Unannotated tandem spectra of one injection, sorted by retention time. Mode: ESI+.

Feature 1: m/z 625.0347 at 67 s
#m/z  Abund
393.971  46
475.994  43
477.988  71
540.007  166
558.010  61
622.029  999
623.032  265

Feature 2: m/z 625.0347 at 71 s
#m/z  Abund
477.988  66
540.007  119
622.029  999
623.030  235

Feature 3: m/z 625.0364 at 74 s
#m/z  Abund
477.992  61
540.005  109
558.016  42
622.029  999
623.032  234

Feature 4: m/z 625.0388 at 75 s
#m/z  Abund
477.989  50
540.007  154
558.017  47
622.030  999
623.034  300

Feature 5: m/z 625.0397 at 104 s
#m/z  Abund
477.989  64
540.007  127
622.028  999
623.033  241

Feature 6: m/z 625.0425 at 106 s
#m/z  Abund
475.991  49
477.988  61
540.006  127
558.015  52
622.025  999
623.028  282

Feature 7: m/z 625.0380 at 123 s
#m/z  Abund
477.989  73
540.006  147
622.028  999
623.029  291

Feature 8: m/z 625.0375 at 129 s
#m/z  Abund
477.988  57
540.003  149
558.014  44
622.026  999
623.029  213

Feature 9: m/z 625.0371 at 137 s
#m/z  Abund
393.973  43
477.991  63
540.006  119
541.009  41
622.030  999
623.030  267

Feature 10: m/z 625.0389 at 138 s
#m/z  Abund
455.986  42
477.989  72
540.009  145
558.016  66
622.030  999
623.035  265

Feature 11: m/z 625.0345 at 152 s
#m/z  Abund
477.986  49
540.004  115
622.029  999
623.031  252

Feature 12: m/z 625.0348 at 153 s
#m/z  Abund
477.989  74
540.007  177
558.016  48
622.029  999
623.032  218

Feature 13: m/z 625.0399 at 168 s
#m/z  Abund
477.990  45
540.005  123
622.028  999
623.030  222

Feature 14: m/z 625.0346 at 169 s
#m/z  Abund
475.991  43
477.983  56
540.009  118
558.009  44
622.028  999
623.031  262

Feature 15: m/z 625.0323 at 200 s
#m/z  Abund
477.991  56
540.004  144
558.016  41
622.030  999
623.032  277

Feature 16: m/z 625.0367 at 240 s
#m/z  Abund
393.967  44
477.987  88
540.006  165
622.027  999
623.029  296

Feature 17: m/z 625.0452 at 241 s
#m/z  Abund
393.966  41
477.987  73
540.003  164
558.017  45
622.029  999
623.032  310

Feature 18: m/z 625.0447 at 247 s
#m/z  Abund
477.992  56
540.009  132
541.012  40
558.017  48
622.032  999
623.036  241

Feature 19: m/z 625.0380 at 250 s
#m/z  Abund
477.991  75
540.004  141
622.029  999
623.032  277

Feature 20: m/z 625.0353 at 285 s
#m/z  Abund
477.988  79
540.006  185
558.015  49
622.028  999
623.031  243

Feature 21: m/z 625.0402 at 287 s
#m/z  Abund
477.990  65
540.006  115
558.012  52
621.957  42
622.029  999
623.032  262

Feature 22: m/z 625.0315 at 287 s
#m/z  Abund
393.973  42
455.987  57
475.999  54
477.988  92
540.004  164
558.018  51
622.027  999
623.034  228

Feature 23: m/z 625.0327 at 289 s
#m/z  Abund
475.992  48
477.988  82
540.004  196
541.005  44
558.015  42
622.029  999
623.029  251

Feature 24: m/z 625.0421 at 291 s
#m/z  Abund
393.971  56
477.991  66
540.006  147
558.015  54
622.030  999
623.030  282

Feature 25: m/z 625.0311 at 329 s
#m/z  Abund
477.992  49
540.004  140
558.013  54
622.031  999
623.034  262

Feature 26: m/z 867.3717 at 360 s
#m/z  Abund
155.124  45
184.067  45
297.045  42
437.160  51
438.192  59
453.167  999
454.164  206
455.175  127
529.135  43
604.539  42
755.053  47

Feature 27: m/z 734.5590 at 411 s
#m/z  Abund
110.014  45
136.077  102
184.072  999
185.045  52
185.073  134
228.185  42
701.383  43

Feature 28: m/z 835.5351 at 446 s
#m/z  Abund
81.073  78
120.966  59
146.983  67
179.026  52
184.072  999
343.320  48
465.243  60
575.417  86
575.502  110
576.448  46
576.506  122
651.527  50
781.567  52

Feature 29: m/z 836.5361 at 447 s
#m/z  Abund
137.073  50
143.116  58
149.136  52
156.084  89
159.112  59
184.073  999
185.079  102
207.999  47
575.408  85
575.501  209
576.508  210
651.519  67
651.558  69
749.505  53

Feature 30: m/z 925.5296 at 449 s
#m/z  Abund
111.082  66
121.098  76
130.998  54
189.046  51
284.199  56
335.255  71
337.233  55
337.272  999
338.280  243
339.290  69
383.059  64
567.199  55
576.265  47
667.494  50
922.016  161
923.047  76

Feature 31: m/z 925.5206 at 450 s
#m/z  Abund
135.006  61
307.275  48
337.276  999
338.282  444
370.813  53
473.258  50
809.586  53
922.018  125

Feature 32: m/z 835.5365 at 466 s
#m/z  Abund
146.982  81
184.073  999
185.075  144
186.079  56
208.000  104
479.349  41
517.200  46
575.504  171
576.516  234
577.506  51
649.512  45
651.528  40
652.537  84
746.460  66
773.498  47
780.553  45

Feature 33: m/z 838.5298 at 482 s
#m/z  Abund
107.084  51
123.112  53
146.984  141
173.133  59
184.076  999
185.078  108
199.151  55
221.201  58
575.472  61
576.485  53
577.511  59
651.519  69
652.541  149
655.584  59
836.523  58

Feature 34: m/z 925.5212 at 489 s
#m/z  Abund
133.102  41
184.074  42
247.062  47
286.989  57
296.039  44
337.271  999
338.275  193
473.257  67
532.276  40
808.579  105
924.009  42

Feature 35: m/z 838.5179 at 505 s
#m/z  Abund
101.052  54
146.984  98
164.154  48
184.072  999
185.077  63
211.149  46
313.281  76
385.279  65
575.497  129
576.495  89
577.507  70
651.521  63
652.531  115
721.480  94
722.477  89
780.483  101
780.539  149

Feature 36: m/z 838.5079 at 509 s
#m/z  Abund
93.072  77
146.980  172
161.131  54
184.073  999
185.081  84
195.095  64
201.161  49
207.995  64
262.048  48
385.276  80
575.498  70
577.550  52
597.483  114
630.857  50
651.541  103
652.515  96
652.553  112
654.564  67
721.476  78
722.502  49
780.548  169
781.555  75
782.564  56

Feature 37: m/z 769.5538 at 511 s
#m/z  Abund
184.072  999
195.000  58
337.277  288
338.256  78
339.285  92
577.519  59
600.500  52
627.534  112
628.530  147
630.546  65
758.525  63
758.582  81
766.551  50

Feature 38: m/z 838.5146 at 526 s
#m/z  Abund
105.071  45
132.090  68
146.979  72
162.982  51
184.072  999
185.077  137
207.996  53
233.123  47
339.286  51
576.493  56
577.526  59
651.524  136
653.540  104
721.474  84
780.556  144
781.557  101

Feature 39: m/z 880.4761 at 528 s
#m/z  Abund
93.072  49
104.109  57
146.980  60
184.074  126
203.180  47
283.018  138
284.968  51
305.935  51
305.982  999
306.948  84
306.977  148
313.257  46
575.490  72
576.480  46
599.498  95
601.523  68
603.535  68
604.514  64
880.476  186

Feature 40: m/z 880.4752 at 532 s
#m/z  Abund
184.075  88
268.994  52
283.019  86
284.006  82
305.981  999
306.972  111
313.279  66
377.010  44
478.181  40
575.519  43
599.500  62
600.504  77
601.527  50
603.552  75
880.480  166

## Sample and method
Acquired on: maXis
Study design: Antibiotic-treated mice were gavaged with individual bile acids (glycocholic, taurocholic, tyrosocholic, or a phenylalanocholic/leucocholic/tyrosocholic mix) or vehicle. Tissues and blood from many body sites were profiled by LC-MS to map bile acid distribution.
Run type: blank
Method: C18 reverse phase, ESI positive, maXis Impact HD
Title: Antibiotic Mice All Tissue
Tags: Antibiotics, Bile Acids, Mice tissue
MassIVE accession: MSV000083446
